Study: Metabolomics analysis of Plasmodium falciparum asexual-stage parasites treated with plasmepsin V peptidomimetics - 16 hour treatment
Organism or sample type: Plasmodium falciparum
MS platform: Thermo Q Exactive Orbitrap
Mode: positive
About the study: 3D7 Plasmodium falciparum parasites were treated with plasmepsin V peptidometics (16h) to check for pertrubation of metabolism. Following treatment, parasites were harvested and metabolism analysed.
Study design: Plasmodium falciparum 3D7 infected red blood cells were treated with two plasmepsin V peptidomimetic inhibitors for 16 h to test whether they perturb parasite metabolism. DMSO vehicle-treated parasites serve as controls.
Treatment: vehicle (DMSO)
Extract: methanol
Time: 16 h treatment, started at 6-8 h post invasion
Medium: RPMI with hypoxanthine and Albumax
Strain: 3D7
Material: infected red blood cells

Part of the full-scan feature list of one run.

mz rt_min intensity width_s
276.195 28.41 1.3e5 51
136.061 28.41 1.0e5 7
218.154 28.41 9.7e4 14
136.075 28.41 9.0e4 11
229.144 28.42 6.6e4 4
121.072 28.44 2.3e5 55
158.096 28.44 1.3e5 9
304.248 28.44 6.9e4 32
217.180 28.44 6.7e4 4
230.247 28.44 6.6e4 11
142.122 28.44 6.2e4 5
123.055 28.44 5.9e4 6
175.123 28.44 5.2e4 10
132.102 28.44 4.2e4 14
120.055 28.46 1.1e5 19
329.005 28.46 9.5e4 34
199.169 28.46 7.1e4 86
178.123 28.46 4.2e4 11
222.112 28.47 5.8e4 9
495.882 28.49 4.6e4 16
245.201 28.49 3.7e4 8
179.064 28.50 5.3e4 15
210.169 28.50 4.0e4 10
258.134 28.52 5.6e4 22
235.118 28.54 1.4e5 25
506.873 28.54 6.1e4 5
251.164 28.55 8.1e4 11
166.050 28.55 7.2e4 48
174.128 28.55 4.4e4 9
122.060 28.57 4.1e5 18
165.066 28.57 1.3e5 16
185.042 28.57 5.4e4 14
112.050 28.57 5.0e4 14
196.105 28.57 4.3e4 10
759.819 28.57 3.7e4 4
227.129 28.58 4.5e4 13
832.310 28.60 4.4e4 13
1158.719 28.62 3.9e4 15
340.327 28.62 3.8e4 5
759.317 28.63 5.6e4 5
622.356 28.65 5.7e4 15
885.794 28.66 3.9e4 21
150.112 28.66 3.6e4 25
413.288 28.68 4.1e4 11
844.773 28.68 4.1e4 15
227.151 28.70 6.1e4 52
227.218 28.70 4.7e4 9
675.337 28.70 4.6e4 16
219.008 28.70 4.0e4 12
227.138 28.70 3.7e4 10
156.081 28.70 3.7e4 14
126.027 28.71 4.1e4 18
1147.727 28.73 3.9e4 15
581.837 28.75 4.0e4 18
990.755 28.79 6.0e4 19
885.292 28.81 5.0e4 17
148.039 28.81 4.3e4 17
362.742 28.81 4.0e4 13
280.162 28.84 4.7e4 46
717.329 28.88 3.8e4 24
1063.748 28.89 4.8e4 17
874.301 28.89 4.2e4 13
130.966 28.91 1.0e5 39
195.065 28.91 4.4e4 9
132.964 28.91 4.3e4 20
118.086 28.92 6.3e4 48
209.154 28.92 3.7e4 8
979.764 28.96 6.9e4 28
843.801 28.96 4.1e4 15
466.840 28.97 6.0e4 6
233.915 28.97 4.4e4 21
698.790 28.97 4.3e4 22
592.831 29.02 4.4e4 42
539.847 29.05 3.7e4 24
706.337 29.07 4.3e4 8
801.310 29.07 4.1e4 36
506.873 29.15 6.2e4 22
665.818 29.15 3.8e4 8
1011.266 29.20 4.6e4 37
885.794 29.23 4.2e4 13
581.836 29.25 5.1e4 17
173.080 29.33 4.5e4 10
435.854 29.33 4.1e4 7
528.855 29.36 4.5e4 20
759.318 29.38 5.4e4 19
340.189 29.49 4.2e4 11
152.036 29.53 1.4e5 26
227.151 29.53 4.5e4 20
153.028 29.54 9.2e4 20
927.285 29.54 5.3e4 25
163.075 29.54 4.3e4 4
1158.720 29.56 4.8e4 6
517.865 29.57 6.1e4 11
475.872 29.57 5.1e4 7
225.196 29.59 1.1e5 38
251.164 29.59 6.8e4 18
340.189 29.61 4.4e4 19
310.242 29.64 3.6e4 8
185.042 29.65 4.0e4 17
1032.750 29.67 5.1e4 9
916.292 29.67 4.5e4 15
495.882 29.70 5.2e4 10
340.178 29.72 5.4e4 9
696.818 29.72 4.8e4 13
340.327 29.72 4.7e4 8
340.340 29.74 4.0e4 33
227.138 29.74 3.7e4 14
874.302 29.77 4.3e4 5
340.328 29.83 3.7e4 15
1242.701 29.85 4.2e4 13
790.320 29.88 5.8e4 13
698.792 29.88 4.4e4 6
1167.738 29.88 3.9e4 8
927.783 29.88 3.7e4 15
1273.705 29.90 4.0e4 11
706.338 29.90 3.9e4 11
875.773 29.91 3.8e4 20
675.337 29.98 4.2e4 9
413.289 29.98 3.7e4 14
760.790 29.99 4.2e4 14
815.696 30.06 3.9e4 12
791.791 30.08 3.9e4 20
623.826 30.09 3.9e4 4
948.767 30.12 5.0e4 8
927.284 30.14 4.6e4 6
475.873 30.14 3.7e4 6
1189.720 30.16 5.1e4 16
340.203 30.16 4.1e4 61
453.277 30.19 5.9e4 38
227.151 30.19 4.6e4 23
790.319 30.27 4.2e4 16
517.865 30.27 4.1e4 20
422.891 30.27 3.8e4 8
185.042 30.27 3.7e4 4
340.189 30.29 5.5e4 15
227.137 30.29 4.5e4 13
1273.700 30.29 3.8e4 9
495.882 30.32 6.2e4 9
717.329 30.32 4.7e4 34
706.338 30.33 4.8e4 30
843.801 30.33 3.8e4 8
539.847 30.35 4.5e4 24
128.936 30.37 4.1e4 13
340.326 30.38 7.4e4 11
227.212 30.38 5.4e4 13
453.447 30.38 5.0e4 9
128.969 30.38 4.7e4 4
227.131 30.38 4.6e4 10
748.328 30.40 3.9e4 9
1011.766 30.41 5.3e4 20
665.818 30.41 3.7e4 14
717.829 30.45 5.3e4 55
317.172 30.45 4.9e4 15
1012.738 30.46 3.6e4 8
759.319 30.48 4.8e4 8
928.754 30.48 4.0e4 19
1125.747 30.49 3.9e4 9
128.963 30.53 3.6e4 8
622.356 30.54 3.7e4 6
1262.710 30.56 4.3e4 13
720.773 30.56 3.7e4 5
1063.747 30.58 5.3e4 10
1053.759 30.58 3.7e4 4
969.274 30.59 4.7e4 12
475.873 30.59 4.5e4 18
958.282 30.59 3.7e4 14
885.292 30.62 5.4e4 8
227.199 30.62 5.3e4 21
875.773 30.62 4.5e4 8
239.089 30.64 5.0e4 62
612.835 30.66 6.4e4 16
340.293 30.66 4.2e4 7
256.059 30.66 3.8e4 7
198.128 30.67 1.6e5 32
959.755 30.67 3.9e4 12
128.972 30.69 3.7e4 12
128.963 30.70 3.8e4 7
227.151 30.75 5.1e4 25
158.154 30.75 4.4e4 31
707.810 30.75 4.2e4 7
128.943 30.75 3.7e4 5
1043.738 30.77 4.2e4 7
312.217 30.77 3.7e4 13
173.080 30.80 4.3e4 13
980.263 30.80 4.0e4 3
251.164 30.82 8.2e4 39
495.882 30.82 7.0e4 11
664.347 30.82 5.7e4 8
227.199 30.82 5.1e4 7
1022.256 30.82 3.7e4 8
1242.701 30.83 4.7e4 14
1116.731 30.83 4.2e4 11
782.772 30.83 3.7e4 11
517.865 30.87 4.9e4 19
832.310 30.88 6.3e4 7
1041.766 30.95 7.3e4 56
1231.709 30.98 3.7e4 6
130.966 31.01 9.1e4 7
927.780 31.01 4.1e4 6
499.827 31.01 3.8e4 12
